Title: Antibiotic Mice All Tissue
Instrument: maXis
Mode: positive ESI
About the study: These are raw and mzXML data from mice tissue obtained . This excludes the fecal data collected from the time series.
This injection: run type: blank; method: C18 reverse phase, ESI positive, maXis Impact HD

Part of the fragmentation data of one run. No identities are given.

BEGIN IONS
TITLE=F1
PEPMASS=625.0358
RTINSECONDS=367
331.953 2
351.957 3
393.969 6
413.978 3
415.972 3
455.985 3
475.999 3
477.991 7
540.007 19
541.013 4
558.022 6
622.029 100
623.032 29
END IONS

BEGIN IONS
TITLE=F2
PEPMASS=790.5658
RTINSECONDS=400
156.009 6
183.083 6
184.073 100
185.068 6
188.132 7
352.270 6
355.300 5
603.522 6
604.609 7
605.545 12
606.562 14
END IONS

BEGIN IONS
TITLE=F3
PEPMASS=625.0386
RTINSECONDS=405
393.969 4
413.975 3
455.986 4
475.992 5
477.989 7
540.006 15
541.008 3
558.015 4
622.028 100
623.030 30
END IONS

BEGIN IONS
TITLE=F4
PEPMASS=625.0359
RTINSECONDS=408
393.972 4
415.972 2
455.989 5
475.994 5
477.991 7
540.005 17
541.007 4
558.019 3
622.030 100
623.031 29
END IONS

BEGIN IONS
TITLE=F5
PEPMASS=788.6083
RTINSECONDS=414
184.074 100
185.077 14
464.280 5
576.965 5
605.564 17
750.000 5
761.876 7
END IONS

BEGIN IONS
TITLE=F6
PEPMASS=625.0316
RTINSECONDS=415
290.926 3
331.952 2
393.969 8
394.975 2
413.981 3
415.978 3
455.991 6
475.992 4
477.987 7
540.005 17
541.010 5
558.015 6
622.029 100
623.031 27
END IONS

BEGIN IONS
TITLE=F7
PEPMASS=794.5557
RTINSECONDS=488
135.107 5
184.071 100
185.075 13
203.177 7
321.280 6
605.481 7
605.551 6
606.557 17
607.549 6
651.522 18
652.539 9
653.521 6
END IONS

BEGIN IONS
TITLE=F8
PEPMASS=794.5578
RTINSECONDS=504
135.109 7
145.098 5
157.110 5
176.114 4
184.073 100
185.082 11
186.082 7
267.184 5
605.553 14
606.548 9
607.547 6
651.538 7
652.538 7
653.560 5
654.574 5
655.549 9
780.561 6
END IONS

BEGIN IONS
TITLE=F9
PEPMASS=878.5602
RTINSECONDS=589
70.034 4
184.072 100
239.232 4
268.004 29
269.013 5
270.000 5
281.968 4
282.975 4
283.999 36
285.000 5
286.003 8
303.985 7
305.982 29
306.978 10
322.021 6
378.141 5
406.079 4
506.252 5
562.252 4
577.521 4
599.496 5
604.547 5
END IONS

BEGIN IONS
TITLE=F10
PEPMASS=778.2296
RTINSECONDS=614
146.979 15
184.073 100
223.064 23
225.046 6
285.002 7
297.079 7
299.060 26
300.060 7
355.071 44
356.073 16
357.068 15
359.029 19
360.025 7
361.027 5
371.097 20
373.092 6
385.275 7
429.095 16
430.087 6
431.086 5
445.113 7
575.491 5
END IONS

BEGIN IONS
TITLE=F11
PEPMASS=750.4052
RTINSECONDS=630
77.038 3
85.102 3
105.067 3
121.098 3
135.117 5
146.983 3
184.023 2
203.174 4
269.232 4
330.275 3
361.268 21
362.277 5
387.297 3
390.299 3
392.292 5
603.535 3
705.482 3
709.382 100
710.388 40
711.378 53
712.378 18
747.506 3
END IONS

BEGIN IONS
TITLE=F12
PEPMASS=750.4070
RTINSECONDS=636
361.273 3
709.379 100
710.384 38
711.378 48
712.384 15
713.382 2
END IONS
